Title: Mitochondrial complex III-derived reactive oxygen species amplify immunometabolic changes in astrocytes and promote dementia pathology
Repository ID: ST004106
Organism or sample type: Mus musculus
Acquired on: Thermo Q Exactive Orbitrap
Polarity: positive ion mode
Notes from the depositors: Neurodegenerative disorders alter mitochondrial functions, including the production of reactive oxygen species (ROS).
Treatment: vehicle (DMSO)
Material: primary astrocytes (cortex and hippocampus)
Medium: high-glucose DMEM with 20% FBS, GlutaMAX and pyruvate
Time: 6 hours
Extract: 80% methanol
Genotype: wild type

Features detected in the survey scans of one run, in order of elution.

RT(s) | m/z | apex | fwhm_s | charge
160 | 204.105 | 4.0e4 | 8 | -
161 | 386.289 | 1.6e5 | 19 | 1
161 | 193.002 | 6.6e4 | 103 | -
163 | 302.305 | 6.1e4 | 29 | -
163 | 138.091 | 5.6e4 | 19 | -
163 | 122.071 | 5.3e4 | 219 | -
164 | 172.097 | 7.8e4 | 13 | -
164 | 384.274 | 6.0e4 | 17 | -
164 | 83.063 | 4.2e4 | 27 | -
164 | 526.313 | 3.9e4 | 29 | -
164 | 222.053 | 3.5e4 | 14 | -
165 | 239.079 | 6.0e4 | 10 | -
165 | 198.052 | 5.4e4 | 8 | -
167 | 104.107 | 8.8e4 | 41 | -
167 | 314.232 | 4.4e4 | 17 | -
168 | 190.143 | 9.1e4 | 14 | -
168 | 207.081 | 7.4e4 | 38 | -
168 | 158.092 | 4.7e4 | 189 | -
168 | 84.057 | 4.5e4 | 17 | -
169 | 353.047 | 9.3e4 | 10 | -
169 | 100.039 | 5.4e4 | 262 | -
170 | 120.055 | 6.3e4 | 80 | -
170 | 134.081 | 5.9e4 | 6 | -
173 | 320.294 | 2.1e5 | 22 | 1
173 | 360.274 | 1.6e5 | 10 | 1
173 | 358.258 | 1.2e5 | 9 | -
173 | 267.145 | 6.9e4 | 10 | -
173 | 198.185 | 5.3e4 | 6 | -
173 | 245.186 | 3.5e4 | 8 | -
174 | 266.172 | 3.8e5 | 6 | -
174 | 168.123 | 3.1e5 | 5 | -
174 | 302.243 | 3.1e5 | 6 | 1
174 | 288.216 | 2.3e5 | 6 | 1
174 | 173.078 | 1.7e5 | 5 | -
174 | 231.124 | 7.4e4 | 69 | -
174 | 169.133 | 6.6e4 | 9 | -
174 | 300.216 | 5.8e4 | 8 | -
174 | 143.081 | 5.0e4 | 231 | -
174 | 165.102 | 3.6e4 | 10 | -
176 | 450.321 | 2.1e5 | 10 | 1
176 | 432.310 | 1.4e5 | 12 | 1
176 | 286.201 | 1.3e5 | 6 | -
176 | 199.094 | 1.2e5 | 5 | -
176 | 177.112 | 1.1e5 | 5 | -
176 | 467.347 | 1.0e5 | 13 | -
176 | 414.299 | 8.7e4 | 9 | 1
176 | 197.077 | 5.4e4 | 10 | -
176 | 472.303 | 5.4e4 | 12 | -
176 | 238.103 | 4.7e4 | 6 | -
177 | 332.242 | 2.1e5 | 9 | 1
177 | 239.139 | 1.4e5 | 151 | -
177 | 230.175 | 7.3e4 | 9 | -
177 | 84.057 | 4.3e4 | 10 | -
177 | 261.120 | 3.7e4 | 41 | -
178 | 74.060 | 2.6e5 | 27 | -
178 | 129.102 | 1.5e5 | 31 | -
178 | 274.201 | 1.1e5 | 10 | -
178 | 212.164 | 5.6e4 | 9 | -
178 | 330.227 | 4.6e4 | 12 | -
178 | 533.325 | 4.5e4 | 17 | -
178 | 184.181 | 4.3e4 | 63 | -
178 | 131.081 | 3.6e4 | 40 | -
178 | 142.097 | 3.5e4 | 20 | -
179 | 204.993 | 4.5e4 | 36 | -
179 | 207.017 | 3.6e4 | 56 | -
179 | 213.113 | 3.5e4 | 41 | -
181 | 199.119 | 1.4e5 | 202 | -
181 | 185.059 | 4.8e4 | 41 | -
182 | 117.066 | 6.9e4 | 248 | -
183 | 207.081 | 9.5e4 | 18 | -
185 | 266.975 | 3.9e4 | 20 | -
186 | 79.018 | 1.7e5 | 6 | -
187 | 79.029 | 2.0e5 | 4 | -
188 | 226.049 | 4.5e4 | 16 | -
190 | 185.023 | 1.1e5 | 21 | -
190 | 245.971 | 6.3e4 | 15 | -
190 | 225.999 | 4.2e4 | 25 | -
190 | 203.183 | 4.2e4 | 61 | -
190 | 245.062 | 4.2e4 | 8 | -
190 | 306.919 | 3.6e4 | 10 | -
191 | 184.060 | 7.0e4 | 23 | -
191 | 124.964 | 4.4e4 | 15 | -
192 | 239.025 | 7.8e4 | 14 | -
193 | 226.939 | 5.7e4 | 18 | -
193 | 121.047 | 4.4e4 | 5 | -
195 | 243.064 | 1.8e5 | 23 | 1
195 | 96.048 | 1.7e5 | 23 | -
198 | 124.052 | 1.0e5 | 9 | -
198 | 140.107 | 3.9e4 | 91 | -
198 | 101.003 | 3.6e4 | 13 | -
200 | 79.024 | 4.1e5 | 8 | -
200 | 79.025 | 2.1e5 | 9 | -
200 | 79.025 | 1.2e5 | 9 | -
201 | 94.032 | 1.6e5 | 50 | -
201 | 228.232 | 3.7e4 | 11 | -
201 | 121.047 | 3.6e4 | 17 | -
202 | 164.082 | 1.2e5 | 21 | -
204 | 124.052 | 1.1e5 | 5 | -
206 | 79.029 | 1.9e5 | 8 | -
206 | 84.508 | 3.9e4 | 39 | -
207 | 123.051 | 9.3e4 | 22 | -
207 | 123.061 | 7.8e4 | 12 | -
207 | 119.060 | 4.6e4 | 29 | -
207 | 125.059 | 4.0e4 | 20 | -
209 | 80.948 | 5.8e4 | 117 | -
209 | 80.049 | 5.8e4 | 242 | -
210 | 230.247 | 5.2e4 | 46 | -
210 | 138.055 | 4.6e4 | 254 | -
211 | 117.102 | 3.5e4 | 187 | -
215 | 150.058 | 4.0e4 | 20 | -
216 | 336.289 | 5.1e4 | 50 | -
220 | 136.021 | 3.5e4 | 235 | -
222 | 144.927 | 4.4e4 | 68 | -
223 | 167.092 | 2.7e5 | 22 | -
227 | 197.103 | 6.7e4 | 176 | -
228 | 84.057 | 3.7e4 | 16 | -
230 | 260.185 | 3.6e5 | 47 | 1
232 | 126.066 | 1.2e5 | 42 | -
232 | 84.057 | 3.7e4 | 11 | -
233 | 223.117 | 1.4e5 | 46 | -
233 | 188.091 | 5.4e4 | 20 | -
233 | 216.159 | 3.7e4 | 34 | -
237 | 240.144 | 7.7e4 | 46 | -
237 | 184.030 | 4.9e4 | 146 | -
237 | 198.149 | 3.5e4 | 41 | -
239 | 245.099 | 2.9e5 | 41 | -
239 | 182.033 | 1.1e5 | 175 | -
239 | 302.196 | 1.1e5 | 59 | 1
240 | 79.029 | 2.3e5 | 337 | -
240 | 107.967 | 4.0e4 | 65 | -
241 | 152.070 | 2.6e5 | 8 | -
243 | 258.169 | 5.0e4 | 42 | -
243 | 151.071 | 4.2e4 | 21 | -
247 | 202.216 | 4.0e4 | 37 | -
247 | 170.072 | 3.4e4 | 16 | -
249 | 134.060 | 1.6e5 | 20 | 1
249 | 124.076 | 5.1e4 | 25 | -
252 | 153.078 | 6.4e4 | 17 | -
252 | 154.086 | 4.0e4 | 29 | -
253 | 214.087 | 3.6e4 | 16 | -
254 | 153.074 | 4.2e4 | 18 | -
261 | 400.031 | 3.7e4 | 23 | -
262 | 272.185 | 1.6e5 | 31 | 1
262 | 304.211 | 1.0e5 | 42 | -
262 | 140.082 | 9.9e4 | 227 | -
266 | 148.097 | 2.8e5 | 22 | -
266 | 399.026 | 1.4e5 | 23 | -
266 | 374.170 | 6.7e4 | 82 | -
266 | 460.088 | 3.9e4 | 18 | -
266 | 459.035 | 3.5e4 | 25 | -
267 | 440.053 | 3.7e4 | 23 | -
269 | 84.057 | 4.3e4 | 33 | -
269 | 500.061 | 3.7e4 | 21 | 1
269 | 478.079 | 3.4e4 | 21 | -
271 | 168.065 | 4.2e4 | 25 | -
271 | 416.250 | 3.4e4 | 42 | -
272 | 459.085 | 9.6e4 | 22 | -
275 | 142.086 | 4.5e4 | 38 | -
279 | 130.154 | 3.4e4 | 17 | -
282 | 159.076 | 2.2e5 | 233 | -
283 | 164.017 | 5.7e4 | 151 | -
284 | 118.122 | 5.7e4 | 20 | -
284 | 206.117 | 3.7e4 | 21 | -
289 | 184.133 | 5.3e4 | 18 | -
289 | 202.144 | 4.2e4 | 18 | -
289 | 130.163 | 3.5e4 | 14 | -
291 | 120.055 | 6.1e4 | 199 | -
291 | 266.138 | 4.7e4 | 22 | -
292 | 176.105 | 6.2e4 | 284 | -
293 | 244.154 | 1.6e5 | 20 | 1
293 | 175.029 | 6.1e4 | 17 | -
293 | 204.993 | 5.8e4 | 154 | -
296 | 240.101 | 5.6e4 | 18 | -
296 | 283.103 | 4.2e4 | 18 | -
297 | 248.169 | 1.0e5 | 169 | -
297 | 117.113 | 8.8e4 | 168 | -
300 | 151.061 | 7.5e4 | 22 | -
301 | 150.112 | 1.3e5 | 14 | -
304 | 209.052 | 4.8e4 | 183 | -
305 | 223.009 | 4.3e4 | 100 | -
308 | 160.133 | 2.4e5 | 20 | 1
309 | 176.037 | 4.2e4 | 17 | -
311 | 128.953 | 1.5e5 | 238 | -
311 | 513.302 | 5.1e4 | 25 | 1
313 | 84.057 | 3.6e4 | 14 | -
314 | 251.077 | 2.0e5 | 18 | 1
314 | 273.059 | 8.7e4 | 18 | -
314 | 309.130 | 3.5e4 | 14 | -
318 | 264.032 | 3.7e4 | 96 | -
322 | 165.044 | 4.5e4 | 72 | -
324 | 118.082 | 3.4e4 | 202 | -
325 | 286.996 | 5.4e4 | 102 | -
326 | 190.050 | 4.7e4 | 16 | -
328 | 222.085 | 1.2e5 | 14 | -
328 | 165.045 | 6.7e4 | 42 | -
329 | 84.057 | 3.4e4 | 8 | -
330 | 200.103 | 2.7e5 | 16 | 1
330 | 183.076 | 1.6e5 | 14 | -
330 | 222.007 | 5.3e4 | 86 | -
331 | 270.154 | 3.7e4 | 16 | -
333 | 276.180 | 2.6e5 | 16 | 1
333 | 236.095 | 9.9e4 | 14 | -
333 | 326.207 | 3.5e4 | 48 | -
335 | 115.086 | 1.1e5 | 18 | -
337 | 155.081 | 3.6e4 | 44 | -
338 | 114.061 | 1.0e5 | 10 | -
341 | 188.128 | 3.0e5 | 14 | 1
341 | 246.181 | 1.1e5 | 16 | -
341 | 148.042 | 4.6e4 | 16 | -
341 | 84.057 | 3.6e4 | 14 | -
342 | 114.062 | 1.6e5 | 10 | -
342 | 210.110 | 8.1e4 | 13 | -
342 | 255.093 | 4.2e4 | 16 | -
343 | 152.022 | 1.6e5 | 14 | -
343 | 231.145 | 6.1e4 | 14 | -
343 | 249.107 | 6.0e4 | 12 | -
343 | 228.122 | 4.4e4 | 13 | -
343 | 176.037 | 3.8e4 | 13 | -
344 | 115.063 | 3.2e5 | 14 | 1
344 | 177.074 | 1.6e5 | 14 | -
344 | 237.083 | 1.1e5 | 13 | -
344 | 278.059 | 6.3e4 | 13 | -
346 | 116.082 | 6.0e4 | 17 | -
346 | 206.067 | 4.2e4 | 65 | -
346 | 330.165 | 3.8e4 | 13 | -
347 | 118.082 | 3.9e4 | 26 | -
347 | 155.093 | 3.4e4 | 17 | -
348 | 166.072 | 5.5e4 | 14 | -
348 | 192.102 | 4.0e4 | 18 | -
350 | 181.031 | 1.1e5 | 67 | -
350 | 197.128 | 9.9e4 | 14 | -
351 | 165.045 | 8.6e4 | 15 | -
352 | 330.973 | 9.2e4 | 87 | -
352 | 347.004 | 5.5e4 | 55 | 1
353 | 432.008 | 7.2e4 | 49 | 1
355 | 264.017 | 1.0e5 | 79 | 1
355 | 210.079 | 9.7e4 | 13 | -
355 | 313.000 | 7.7e4 | 87 | -
355 | 206.067 | 4.6e4 | 36 | -
355 | 329.989 | 4.1e4 | 103 | -
355 | 389.998 | 3.9e4 | 47 | -
355 | 349.040 | 3.4e4 | 84 | -
356 | 268.132 | 6.2e4 | 14 | -
356 | 412.976 | 5.2e4 | 78 | -
356 | 281.031 | 4.1e4 | 56 | -
357 | 350.018 | 7.5e4 | 79 | -
357 | 219.136 | 4.1e4 | 15 | -
359 | 223.041 | 2.7e5 | 80 | -
359 | 329.006 | 1.4e5 | 104 | -
359 | 240.120 | 6.5e4 | 14 | -
359 | 262.977 | 6.1e4 | 93 | -
359 | 146.019 | 5.2e4 | 188 | -
359 | 372.000 | 5.1e4 | 72 | -
360 | 225.020 | 1.4e5 | 88 | 1
360 | 308.007 | 7.8e4 | 71 | 1
360 | 311.020 | 6.8e4 | 50 | -
360 | 267.031 | 5.4e4 | 58 | -
361 | 216.170 | 3.6e5 | 14 | 1
361 | 84.057 | 4.0e4 | 23 | -
362 | 102.128 | 2.5e5 | 34 | 1
362 | 199.041 | 1.2e5 | 86 | -
362 | 208.025 | 9.5e4 | 106 | -
362 | 288.030 | 8.1e4 | 110 | -
362 | 225.038 | 7.1e4 | 61 | -
362 | 224.042 | 6.5e4 | 69 | -
362 | 247.053 | 5.4e4 | 92 | -
362 | 206.087 | 3.9e4 | 47 | -
364 | 306.028 | 1.6e5 | 76 | 1
364 | 269.010 | 6.5e4 | 71 | -
365 | 241.154 | 1.9e5 | 18 | 1
365 | 183.028 | 4.8e4 | 74 | -
365 | 121.039 | 3.5e4 | 14 | -
368 | 139.050 | 1.1e5 | 17 | -
368 | 206.087 | 4.3e4 | 31 | -
368 | 84.057 | 3.6e4 | 8 | -
369 | 175.045 | 2.5e5 | 14 | 1
369 | 167.091 | 1.2e5 | 15 | -
369 | 197.027 | 7.5e4 | 14 | -
369 | 219.071 | 3.8e4 | 13 | -
370 | 229.154 | 3.6e5 | 13 | 1
370 | 216.071 | 1.8e5 | 15 | 1
370 | 249.081 | 1.3e5 | 17 | 1
370 | 293.046 | 4.7e4 | 14 | -
372 | 207.028 | 6.8e4 | 108 | -
372 | 118.082 | 4.0e4 | 46 | -
372 | 184.118 | 3.5e4 | 15 | -
373 | 271.063 | 6.5e4 | 17 | -
374 | 348.038 | 9.9e4 | 67 | -
374 | 84.057 | 3.4e4 | 6 | -
375 | 195.099 | 1.1e5 | 19 | -
375 | 165.045 | 9.8e4 | 9 | -
375 | 248.004 | 5.8e4 | 100 | -
379 | 127.123 | 1.4e5 | 17 | -
379 | 201.039 | 5.5e4 | 40 | -
381 | 200.054 | 2.5e5 | 14 | -
381 | 175.001 | 1.5e5 | 15 | -
381 | 249.001 | 6.5e4 | 93 | -
381 | 451.014 | 5.0e4 | 17 | -
381 | 138.043 | 4.0e4 | 15 | -
381 | 260.062 | 4.0e4 | 13 | -
383 | 330.026 | 5.4e4 | 14 | -
383 | 84.057 | 4.2e4 | 9 | -
383 | 548.290 | 3.4e4 | 12 | -
384 | 223.052 | 1.1e5 | 15 | -
384 | 242.047 | 6.7e4 | 18 | -
384 | 202.067 | 6.5e4 | 18 | -
384 | 183.023 | 5.9e4 | 14 | -
384 | 351.011 | 5.0e4 | 10 | -
384 | 265.062 | 4.6e4 | 15 | -
384 | 143.030 | 4.2e4 | 15 | -
384 | 83.021 | 3.8e4 | 17 | -
386 | 225.033 | 3.7e5 | 15 | 1
386 | 203.062 | 3.7e5 | 12 | 1
386 | 244.089 | 1.8e5 | 12 | 1
386 | 186.054 | 1.3e5 | 17 | -
386 | 325.034 | 1.0e5 | 15 | 1
386 | 244.026 | 8.5e4 | 17 | 1
386 | 283.023 | 6.4e4 | 15 | -
386 | 220.044 | 4.9e4 | 10 | -
386 | 263.032 | 4.9e4 | 10 | -
386 | 307.021 | 3.9e4 | 9 | -
386 | 367.044 | 3.7e4 | 14 | -
386 | 350.029 | 3.4e4 | 15 | -
387 | 332.005 | 6.1e4 | 19 | -
387 | 389.015 | 5.1e4 | 44 | -
387 | 288.016 | 4.3e4 | 17 | -
388 | 206.069 | 4.6e4 | 17 | -
390 | 178.086 | 1.8e5 | 18 | -
390 | 165.045 | 1.1e5 | 13 | -
392 | 165.057 | 8.3e4 | 41 | -
393 | 112.050 | 1.6e5 | 16 | -
393 | 330.090 | 8.7e4 | 10 | -
393 | 228.097 | 8.6e4 | 15 | -
393 | 118.090 | 4.0e4 | 15 | -
393 | 317.065 | 3.4e4 | 8 | -
395 | 202.155 | 1.2e5 | 12 | -
395 | 156.102 | 6.1e4 | 17 | -
395 | 118.090 | 4.9e4 | 132 | -
395 | 266.053 | 3.6e4 | 33 | -
396 | 286.150 | 1.2e5 | 10 | -
396 | 308.108 | 7.2e4 | 11 | -
396 | 412.069 | 6.8e4 | 19 | 1
396 | 152.070 | 6.6e4 | 38 | -
396 | 120.102 | 5.4e4 | 14 | -
396 | 494.072 | 5.1e4 | 9 | 1
396 | 238.012 | 4.6e4 | 10 | -
396 | 272.056 | 3.6e4 | 17 | -
397 | 104.070 | 3.4e5 | 96 | -
397 | 352.061 | 1.7e5 | 19 | 1
397 | 174.112 | 5.4e4 | 15 | -
397 | 72.068 | 5.3e4 | 61 | -
397 | 118.082 | 4.4e4 | 15 | -
397 | 211.053 | 4.1e4 | 13 | -
397 | 196.094 | 4.0e4 | 6 | -
397 | 411.086 | 3.9e4 | 14 | -
397 | 453.096 | 3.6e4 | 11 | -
398 | 103.054 | 3.5e5 | 6 | -
398 | 328.099 | 7.6e4 | 17 | -
398 | 416.078 | 5.6e4 | 17 | -
398 | 599.130 | 5.4e4 | 5 | -
398 | 519.106 | 4.5e4 | 9 | -
398 | 158.081 | 4.5e4 | 23 | -
398 | 139.086 | 4.4e4 | 14 | -
398 | 172.096 | 3.6e4 | 109 | -
400 | 166.074 | 1.4e5 | 13 | -
400 | 457.118 | 1.1e5 | 16 | 1
400 | 370.109 | 7.8e4 | 17 | -
400 | 166.100 | 7.7e4 | 12 | -
400 | 504.264 | 7.5e4 | 10 | -
400 | 288.119 | 5.5e4 | 11 | -
400 | 473.125 | 5.1e4 | 12 | -
400 | 286.089 | 4.2e4 | 9 | -
401 | 131.049 | 3.2e5 | 7 | 1
401 | 132.102 | 2.9e5 | 5 | -
401 | 206.068 | 5.0e4 | 67 | -
401 | 161.107 | 4.9e4 | 12 | -
401 | 397.110 | 4.4e4 | 7 | -
401 | 621.194 | 3.7e4 | 7 | -
401 | 79.054 | 3.5e4 | 7 | -
401 | 723.271 | 3.4e4 | 5 | -
402 | 167.083 | 4.0e5 | 12 | -
402 | 234.077 | 3.8e5 | 26 | -
402 | 171.112 | 3.3e5 | 155 | 1
402 | 416.142 | 3.0e5 | 12 | 1
402 | 311.135 | 1.1e5 | 15 | -
402 | 435.137 | 1.0e5 | 12 | -
402 | 312.087 | 9.7e4 | 18 | -
402 | 270.108 | 9.2e4 | 15 | -
402 | 183.113 | 8.3e4 | 10 | -
402 | 313.082 | 7.1e4 | 15 | -
402 | 870.339 | 7.1e4 | 7 | 1
402 | 119.073 | 6.2e4 | 9 | -
402 | 391.083 | 4.9e4 | 14 | -
402 | 473.093 | 4.9e4 | 9 | -
402 | 172.075 | 4.9e4 | 6 | -
402 | 182.081 | 4.5e4 | 9 | -
402 | 467.171 | 4.4e4 | 5 | -
402 | 517.128 | 4.4e4 | 11 | -
402 | 251.076 | 3.6e4 | 6 | -
403 | 210.050 | 3.8e5 | 17 | -
